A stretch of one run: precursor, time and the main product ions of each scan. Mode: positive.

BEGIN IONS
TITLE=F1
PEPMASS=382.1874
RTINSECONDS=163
86.0960 8
116.0674 9
124.0720 5
139.0388 5
140.0669 5
165.0486 5
177.0529 4
222.1608 5
241.1536 4
249.1122 6
270.1292 4
277.0739 6
302.1770 4
305.6971 4
347.1625 5
366.1534 5
380.2021 4
382.1901 100
END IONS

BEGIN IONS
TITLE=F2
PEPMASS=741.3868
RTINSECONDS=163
86.0920 4
140.0645 3
177.0979 4
178.0991 4
311.1238 3
365.1340 4
375.1763 4
409.1377 4
472.0809 4
480.2615 4
484.1517 3
527.3043 3
531.7163 3
574.1652 3
588.2639 5
709.1615 4
738.3624 5
741.3880 100
END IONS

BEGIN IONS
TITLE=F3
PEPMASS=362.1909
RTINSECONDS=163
87.0398 3
156.1073 2
161.0584 2
163.0730 2
173.0443 2
177.1110 3
181.0886 2
189.0545 1
229.1201 1
241.1347 3
258.0780 2
280.1526 2
289.1767 2
302.1571 2
333.1441 2
343.7015 2
359.6858 3
362.1910 100
END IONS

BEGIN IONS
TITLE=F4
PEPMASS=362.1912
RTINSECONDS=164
81.0286 7
126.0590 4
135.0855 4
144.0644 4
163.0842 5
166.0857 4
176.0726 4
180.0964 4
196.0843 4
229.1544 5
231.1459 4
243.0633 4
265.1346 5
317.0934 4
359.6945 5
360.1807 10
360.6830 12
362.1897 100
END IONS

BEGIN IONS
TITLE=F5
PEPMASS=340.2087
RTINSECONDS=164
80.0499 9
89.0539 23
133.0844 18
137.0666 11
155.1017 10
163.0742 13
169.1001 9
180.0995 8
181.0500 9
182.0805 13
233.9318 9
234.9901 8
238.0619 16
292.0385 8
305.1839 8
307.0419 9
338.1065 100
338.2043 8
END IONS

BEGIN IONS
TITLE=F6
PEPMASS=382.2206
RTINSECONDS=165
89.0562 95
100.0489 39
133.0840 95
144.0745 100
170.0905 39
179.0157 49
210.1127 75
213.1185 42
214.1150 42
228.1243 47
232.1525 65
244.0166 42
303.1708 59
304.1766 58
336.1072 42
338.1624 42
340.6905 42
373.2131 47
END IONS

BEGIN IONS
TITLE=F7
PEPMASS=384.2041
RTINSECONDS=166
89.0552 3
133.0864 2
168.0639 1
205.0387 1
229.0707 1
258.1492 1
280.3255 1
287.7162 1
359.6863 1
367.2065 1
373.2129 2
373.7059 2
376.2614 2
381.6970 6
382.1516 2
382.2013 4
382.6945 1
384.2051 100
END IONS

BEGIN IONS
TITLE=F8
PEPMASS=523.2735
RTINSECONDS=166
133.0858 11
138.0323 5
155.0690 6
159.0285 5
177.1169 5
181.0870 6
218.0937 6
297.0363 6
387.1108 7
390.4632 7
461.1844 6
507.1641 5
512.7796 7
520.2559 20
520.7638 13
521.2675 7
521.3579 5
523.2708 100
END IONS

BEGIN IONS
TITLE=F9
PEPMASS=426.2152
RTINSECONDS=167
89.0558 4
105.0166 3
180.1002 4
230.1197 3
247.0256 3
265.1231 3
278.1520 3
281.1519 4
303.1693 7
318.1342 3
397.6715 3
401.1654 3
415.2248 5
423.1419 3
423.1976 3
424.1576 3
424.2132 4
426.2162 100
END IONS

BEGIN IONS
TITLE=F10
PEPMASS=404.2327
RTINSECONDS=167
86.0942 21
87.0390 23
89.0536 100
133.0816 45
155.0889 20
175.0939 28
177.1111 42
187.0740 20
206.1081 28
219.1187 20
261.1608 22
268.0983 28
279.1296 47
279.1658 19
302.1422 22
381.2096 21
395.2315 21
402.2108 31
END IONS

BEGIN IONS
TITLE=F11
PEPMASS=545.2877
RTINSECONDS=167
177.1113 4
190.0845 3
221.1385 3
249.1045 3
303.1663 3
327.1709 3
337.1068 13
445.8889 3
491.3975 3
506.6144 3
514.8367 3
534.3074 5
534.8123 4
542.2793 16
542.7794 13
543.2156 4
543.2858 9
545.2846 100
END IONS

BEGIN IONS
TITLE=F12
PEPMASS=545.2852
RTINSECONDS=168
89.0520 4
133.0869 8
177.1119 4
217.1021 5
239.1519 5
287.1476 10
331.1689 4
337.1047 24
338.1058 4
415.1879 4
420.1788 4
501.2804 4
542.2810 22
542.7772 20
543.2097 7
543.2484 10
543.7692 5
545.2878 100
END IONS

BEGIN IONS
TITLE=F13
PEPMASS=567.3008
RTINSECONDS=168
89.0555 4
133.0849 4
177.1093 5
180.1022 2
201.1139 2
264.0772 2
338.1063 2
393.2104 2
437.2422 2
556.3057 9
556.8094 6
557.3100 2
564.2909 32
564.7947 12
565.1741 2
565.2855 3
565.7904 3
567.2997 100
END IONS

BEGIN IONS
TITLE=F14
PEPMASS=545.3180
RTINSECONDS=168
81.0282 15
89.0529 57
111.0400 15
133.0838 100
151.0912 23
155.0688 24
191.1759 16
196.1221 17
239.1557 35
243.1084 32
337.1052 63
483.2250 17
534.2943 15
542.2789 41
542.7789 17
543.1647 15
543.2276 18
543.2711 50
END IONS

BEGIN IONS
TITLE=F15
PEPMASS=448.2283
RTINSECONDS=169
86.0892 5
133.0833 5
204.0519 4
225.0835 5
294.1395 4
319.1321 4
335.1469 5
373.6836 5
383.0786 4
409.1578 4
415.1691 4
437.2346 8
439.6528 5
441.6816 5
445.2126 5
446.1820 11
446.2157 9
448.2271 100
END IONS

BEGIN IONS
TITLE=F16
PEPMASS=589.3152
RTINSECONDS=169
89.0549 5
133.0824 4
177.1078 4
189.0426 2
219.1222 2
239.1428 2
287.1497 3
331.1727 3
373.1432 3
393.2125 2
401.2077 3
578.3248 9
578.8223 6
586.2967 12
586.8131 15
587.3043 8
587.8104 3
589.3102 100
END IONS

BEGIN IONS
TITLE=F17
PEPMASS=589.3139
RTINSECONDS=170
87.0393 1
89.0564 4
133.0665 2
133.0863 2
177.1109 2
305.1602 4
327.2009 1
371.2263 3
437.2369 2
573.9241 1
578.3219 6
578.8197 3
586.2599 1
586.3062 18
586.8062 10
587.3176 4
587.8066 1
589.3130 100
END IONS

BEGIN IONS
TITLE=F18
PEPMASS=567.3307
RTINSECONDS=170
87.0407 24
89.0529 23
111.0427 22
133.0833 100
137.0553 23
153.0553 20
177.1087 84
200.0970 22
215.1293 21
337.1044 23
375.2051 21
446.1330 21
556.3181 25
556.7969 20
564.2519 29
564.2906 56
564.7889 27
565.2319 28
END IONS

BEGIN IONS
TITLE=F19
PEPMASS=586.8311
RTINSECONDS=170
87.0502 23
89.0552 47
133.0824 100
137.0561 25
155.0698 25
177.1067 50
229.1544 25
261.1422 32
327.2011 24
355.1589 25
371.2210 38
375.2014 22
578.3221 41
578.8255 53
581.1940 25
584.2307 22
585.0740 29
585.2959 30
END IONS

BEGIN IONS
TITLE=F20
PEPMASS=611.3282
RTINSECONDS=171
89.0563 5
111.0407 1
133.0824 3
177.1099 4
283.1418 2
305.1538 2
337.0927 1
343.1663 1
371.2022 1
393.2147 2
437.2341 3
600.3365 10
600.8424 5
601.3287 3
608.3137 17
608.8210 15
609.3240 12
611.3251 100
END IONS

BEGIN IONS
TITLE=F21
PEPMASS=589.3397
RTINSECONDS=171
89.0545 39
133.0830 100
157.0841 17
177.1093 20
178.1130 10
195.1252 11
197.1095 13
229.1215 12
243.1230 19
327.2115 10
338.1992 15
349.1790 16
411.1479 10
578.3240 11
579.3212 11
586.3063 47
586.8118 11
587.3484 12
END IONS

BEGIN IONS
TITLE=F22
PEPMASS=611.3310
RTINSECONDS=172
89.0552 14
111.0888 3
131.0672 4
133.0827 25
177.1087 4
199.0982 5
243.1154 4
287.1465 3
345.1938 4
569.6869 3
600.3329 5
600.8373 4
608.3113 22
608.8203 10
609.2218 3
609.3219 11
609.7612 4
611.3236 100
END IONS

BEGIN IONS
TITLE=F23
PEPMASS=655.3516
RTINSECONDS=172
89.0539 6
133.0832 8
177.1118 7
206.1160 4
278.1185 4
327.2053 7
337.1055 27
338.1109 34
339.1051 6
393.2077 4
644.7604 4
644.8535 6
652.3454 26
652.8449 13
653.1893 4
653.3619 10
653.8502 7
655.3510 100
END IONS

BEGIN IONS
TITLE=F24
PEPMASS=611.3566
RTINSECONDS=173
89.0560 77
133.0822 43
151.0946 30
177.1105 40
221.1377 21
239.1479 30
243.1223 35
275.0984 20
327.2077 20
331.1716 41
337.0996 21
343.1671 21
349.1867 20
481.2664 23
608.3182 100
609.1844 24
609.3236 45
609.3574 44
END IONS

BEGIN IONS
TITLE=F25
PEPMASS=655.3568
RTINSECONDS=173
89.0543 5
133.0839 3
134.0846 2
177.1094 4
239.1501 3
331.1944 3
337.1053 10
338.1102 6
371.2333 2
644.3512 5
644.8633 2
645.3716 3
652.3424 21
652.8455 16
653.2030 2
653.3494 8
653.8388 3
655.3516 100
END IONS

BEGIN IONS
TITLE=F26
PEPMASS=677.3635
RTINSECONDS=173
87.0404 5
177.1051 5
337.1081 13
340.1250 4
365.1352 26
367.1791 5
375.2097 4
389.1024 4
415.2452 4
641.3249 4
644.8674 5
666.3777 11
666.8759 3
674.2200 6
674.3537 21
674.8591 16
675.3441 9
677.3618 100
END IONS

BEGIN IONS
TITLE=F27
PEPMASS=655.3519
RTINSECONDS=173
89.0563 2
133.0849 11
177.1102 2
221.1415 3
331.2041 3
332.2068 2
337.1045 7
338.1081 7
349.1808 2
437.2386 2
481.2789 2
644.3580 6
644.8627 7
645.3607 3
652.3442 18
652.8448 18
653.3550 8
655.3511 100
END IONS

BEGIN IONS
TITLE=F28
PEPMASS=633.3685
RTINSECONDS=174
89.0558 79
133.0827 100
134.0872 15
137.0590 16
177.1092 68
195.1219 12
239.1442 26
243.1170 13
283.1756 28
331.1820 16
343.1632 39
344.1682 16
463.2589 10
504.3310 10
622.3408 17
622.8471 13
630.3312 38
630.8351 47
END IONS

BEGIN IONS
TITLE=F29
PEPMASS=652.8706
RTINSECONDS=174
89.0535 8
133.0830 9
177.1063 6
199.0995 5
243.1207 5
331.2016 7
337.1054 100
338.1075 15
644.3558 7
644.8485 9
END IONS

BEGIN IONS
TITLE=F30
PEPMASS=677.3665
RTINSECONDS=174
89.0553 6
133.0831 8
177.1097 3
221.1324 2
261.1294 4
337.1021 3
349.1890 2
365.1347 11
393.2139 3
666.3743 9
666.8722 3
667.3755 5
674.3565 16
674.8126 3
674.8609 15
675.3630 11
675.8608 3
677.3635 100
END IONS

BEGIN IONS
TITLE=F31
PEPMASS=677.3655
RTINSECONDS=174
89.0551 3
133.0839 4
177.1074 1
337.1064 4
365.1371 6
366.1455 1
375.1974 1
437.2312 2
481.2633 1
666.3735 12
666.8737 8
667.3743 2
674.3553 15
674.8623 11
675.2733 1
675.3660 8
675.8500 3
677.3652 100
END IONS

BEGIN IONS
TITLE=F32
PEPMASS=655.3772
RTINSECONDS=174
87.0390 14
89.0555 51
133.0822 100
137.0647 15
177.1095 46
199.0927 13
221.1406 21
327.2076 28
337.1030 58
338.1075 64
339.1143 17
341.1456 15
644.3556 17
644.8604 20
652.3472 65
652.8475 45
653.3289 25
653.8677 13
END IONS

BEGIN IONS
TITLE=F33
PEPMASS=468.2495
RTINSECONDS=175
285.1625 6
343.1651 18
344.1733 95
345.1765 18
466.2963 6
468.2490 100
END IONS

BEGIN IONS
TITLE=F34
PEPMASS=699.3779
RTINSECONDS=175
89.0544 3
133.0838 8
177.0766 2
177.1070 4
195.1236 4
239.1491 4
283.1778 4
287.1459 3
305.1525 3
382.1432 3
393.2067 3
688.3878 3
688.8904 4
696.2449 3
696.3684 7
696.8730 15
697.3762 10
699.3761 100
END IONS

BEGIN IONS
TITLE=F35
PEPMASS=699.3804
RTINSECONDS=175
89.0551 3
133.0821 6
177.1099 2
305.1536 1
331.1702 2
375.1966 1
393.2214 2
437.2319 2
525.2864 2
688.3857 5
688.8883 5
689.4028 2
696.3658 12
696.8805 11
696.9487 2
697.3794 7
697.8723 4
699.3781 100
END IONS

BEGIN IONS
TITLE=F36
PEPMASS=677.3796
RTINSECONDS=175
89.0555 50
133.0822 100
134.0881 13
177.1112 50
283.1763 25
293.1605 13
327.1965 16
331.1714 12
365.1371 45
366.1367 13
371.2281 12
569.3002 13
666.3823 17
666.8854 14
667.3790 17
674.3549 49
674.8566 45
675.3776 28
END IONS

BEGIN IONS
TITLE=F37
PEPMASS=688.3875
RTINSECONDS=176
87.0396 13
89.0551 39
131.0632 18
133.0832 100
177.1098 18
349.1893 19
422.0409 16
437.2378 39
438.2439 13
481.2661 25
543.2469 15
569.3244 27
623.2809 13
633.3716 13
666.8779 13
667.3960 15
685.3618 13
688.3849 99
END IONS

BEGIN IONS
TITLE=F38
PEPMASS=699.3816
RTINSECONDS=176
89.0548 23
95.0444 4
133.0831 32
177.0504 4
177.1122 10
211.0926 5
221.1380 8
241.1357 4
283.1780 4
349.1819 6
393.2121 4
415.2519 4
481.2574 6
688.3887 9
696.3646 32
696.8760 22
697.3696 15
699.3790 100
END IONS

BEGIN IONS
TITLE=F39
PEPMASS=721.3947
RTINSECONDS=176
89.0554 3
133.0838 6
177.1045 2
221.1352 2
233.0673 2
239.1497 2
305.1581 2
437.2346 2
481.2628 3
511.1285 8
512.1332 5
710.3963 9
710.9005 4
711.3992 4
718.3804 23
718.8901 15
719.3903 7
721.3901 100
END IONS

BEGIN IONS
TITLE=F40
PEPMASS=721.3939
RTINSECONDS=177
131.0676 3
133.0835 20
177.1075 12
263.1179 4
309.1621 4
331.1770 5
371.2380 4
393.2035 4
481.2614 3
511.1475 4
527.1160 6
710.3652 5
710.3969 5
710.9044 7
718.3827 18
718.8933 11
719.3898 9
721.3906 100
END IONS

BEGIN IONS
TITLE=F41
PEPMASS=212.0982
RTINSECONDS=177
105.0297 28
149.0568 100
150.0602 11
END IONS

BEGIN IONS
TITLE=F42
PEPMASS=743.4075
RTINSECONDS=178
89.0572 10
133.0838 18
155.0664 3
177.1099 7
195.1180 5
283.1731 4
337.1009 3
535.1102 4
695.8214 4
732.4016 7
732.9188 4
740.2996 3
740.3955 15
740.7404 3
740.8908 14
741.4197 12
741.8913 5
743.4040 100
END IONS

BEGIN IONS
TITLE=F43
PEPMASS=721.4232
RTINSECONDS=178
89.0552 45
133.0825 100
175.0984 21
180.1002 21
221.1360 36
331.1776 28
384.9990 19
437.2414 20
441.1939 23
473.2210 24
577.3419 18
619.1348 20
699.8914 19
702.3974 18
718.3816 45
718.8839 55
719.2313 21
719.9132 24
END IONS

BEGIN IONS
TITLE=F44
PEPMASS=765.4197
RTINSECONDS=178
89.0570 3
133.0828 8
177.1090 4
215.1401 3
349.1953 2
481.2617 4
658.5739 3
681.8511 2
754.4235 6
754.9284 4
755.4622 3
761.7903 2
762.4091 10
762.4672 2
762.9171 14
763.4108 11
763.9116 3
765.4177 100
END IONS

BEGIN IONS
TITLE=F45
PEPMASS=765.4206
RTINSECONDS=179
89.0551 5
112.0854 3
133.0830 17
155.0723 4
177.1068 6
221.1359 6
375.1988 4
470.3233 3
516.2275 3
523.1893 3
525.2880 6
754.4193 6
754.9388 4
757.4883 3
762.4141 12
762.9228 17
763.4332 9
765.4197 100
END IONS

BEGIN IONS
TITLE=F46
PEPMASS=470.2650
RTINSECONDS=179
113.9915 3
166.0852 5
212.1227 4
227.1552 3
265.1789 4
285.1509 3
327.1722 3
330.1050 4
344.1742 8
345.1811 34
346.1279 5
365.1150 5
379.1855 3
425.1991 4
452.2947 4
468.2330 5
468.3119 9
470.2682 100
END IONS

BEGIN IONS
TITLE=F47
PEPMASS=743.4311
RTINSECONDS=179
89.0564 48
133.0823 100
177.1104 47
338.1100 37
350.1760 23
371.2205 37
375.2039 26
423.1543 31
636.7343 24
648.7178 24
658.3867 25
717.3210 28
732.4162 49
740.2330 34
740.3009 48
740.4138 27
740.9044 64
741.4073 39
END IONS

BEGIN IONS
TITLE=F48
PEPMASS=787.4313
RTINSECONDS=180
89.0553 6
95.0450 7
133.0832 12
177.1101 10
265.1571 6
289.1631 6
291.1685 7
373.0940 6
481.2550 6
541.1509 6
626.9410 7
727.3018 8
776.4569 5
776.9492 15
784.4279 16
784.9147 23
785.4398 19
787.4315 100
END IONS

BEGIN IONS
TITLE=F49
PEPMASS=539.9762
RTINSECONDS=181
87.0415 17
89.0541 100
133.0838 86
151.0951 19
175.0943 16
177.1098 57
239.1503 16
265.1663 15
272.0830 14
287.1501 22
327.1984 22
337.1019 14
374.0508 14
393.2011 13
415.2523 15
481.2701 16
523.9259 13
537.2924 13
END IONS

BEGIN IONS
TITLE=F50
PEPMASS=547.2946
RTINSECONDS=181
89.0579 22
133.0642 14
137.0531 12
233.0781 14
257.0207 11
303.1660 12
337.1023 66
338.1063 18
372.1466 12
475.1909 12
525.2746 12
532.2211 13
544.5278 14
545.1978 13
545.2864 100
545.3342 22
545.6244 29
547.2940 94
END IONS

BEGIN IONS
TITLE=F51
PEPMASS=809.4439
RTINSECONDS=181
131.0655 12
133.0823 9
177.1093 12
298.1663 8
310.1887 8
357.1533 10
371.2280 10
631.1788 10
632.0421 12
642.5114 10
654.8481 10
665.0820 14
749.2415 9
798.4478 15
806.4193 19
806.9423 12
807.4644 18
809.4415 100
END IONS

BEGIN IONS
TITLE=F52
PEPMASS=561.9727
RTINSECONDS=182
89.0531 12
133.0852 21
180.1015 12
232.0867 11
303.1522 16
337.1078 24
393.2002 18
437.2325 20
481.2598 21
495.2099 14
516.1705 16
525.2932 13
555.4717 14
559.3163 16
559.9643 36
560.1414 14
560.3019 42
561.9680 100
END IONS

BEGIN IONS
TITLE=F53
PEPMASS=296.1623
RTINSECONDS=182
105.0277 8
110.0597 4
124.0477 4
124.0742 46
125.0804 55
164.0867 4
180.1031 7
204.1079 4
225.1127 5
233.0904 4
251.0599 4
254.0665 4
264.1299 5
266.1509 4
285.1646 4
287.1531 8
289.1736 5
296.1623 100
END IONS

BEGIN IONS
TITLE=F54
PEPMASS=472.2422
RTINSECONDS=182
136.1151 9
168.0600 10
180.0997 99
180.1240 11
181.1101 14
291.1132 8
303.1690 100
304.1527 8
304.1797 14
346.1218 9
347.1614 99
348.1633 28
423.2552 9
446.4661 11
469.3105 26
469.3974 8
470.3241 9
472.2429 65
END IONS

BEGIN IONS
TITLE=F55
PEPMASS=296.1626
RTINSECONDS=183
83.0802 17
96.0781 8
124.0728 66
125.0791 64
126.0884 100
180.0991 10
204.1063 5
211.1234 11
212.1289 10
234.0980 5
267.1606 8
269.1277 9
271.1440 5
283.1422 9
285.1581 28
286.1649 13
287.1567 6
296.1622 45
END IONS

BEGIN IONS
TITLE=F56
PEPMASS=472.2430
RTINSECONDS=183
180.0994 95
181.1090 18
303.1683 71
304.1710 13
324.1360 12
325.1470 29
326.1531 12
347.1602 100
348.1661 16
382.1067 12
394.1317 11
440.2099 9
452.1287 9
462.9778 9
469.3316 10
470.2273 12
470.2640 11
472.2456 81
END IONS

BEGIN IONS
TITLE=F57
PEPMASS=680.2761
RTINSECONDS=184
206.1166 36
208.1334 20
278.1225 32
303.1727 10
322.1093 34
323.1008 9
329.1852 9
331.2003 100
332.2071 12
333.2074 9
337.1043 37
365.1366 38
447.1901 16
511.1958 10
555.1926 11
678.2450 15
678.3487 10
680.2735 17
END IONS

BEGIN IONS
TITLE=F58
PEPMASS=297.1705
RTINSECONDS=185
83.0822 8
96.0765 8
124.0722 99
125.0788 42
126.0875 100
164.0698 15
180.1004 14
197.1046 9
211.1221 12
212.1289 13
266.1505 12
269.1309 14
270.1275 11
271.1436 9
283.1310 6
284.1431 10
285.1619 33
287.1588 12
END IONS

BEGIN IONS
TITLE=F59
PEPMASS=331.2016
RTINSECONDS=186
124.0728 27
149.0568 100
149.1153 12
157.0601 7
192.0988 22
206.1164 39
207.1213 20
208.1313 79
209.1298 9
226.1093 9
229.0519 7
257.1931 8
283.1561 8
297.2118 8
308.1524 7
322.0298 7
329.1295 7
331.1978 47
END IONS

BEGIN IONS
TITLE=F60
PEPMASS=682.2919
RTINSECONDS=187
206.1168 20
207.1175 8
208.1300 35
209.1327 5
246.1506 6
278.1215 10
279.1217 5
322.1147 9
331.2016 100
332.2041 22
333.2144 13
337.1069 7
365.1446 5
405.2221 12
406.2291 4
447.1935 6
449.2119 6
450.2166 5
END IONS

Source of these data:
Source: Homo sapiens
MS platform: maXis
Material: feces
Clinical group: healthy
Dataset: DrugMetabolism
Repository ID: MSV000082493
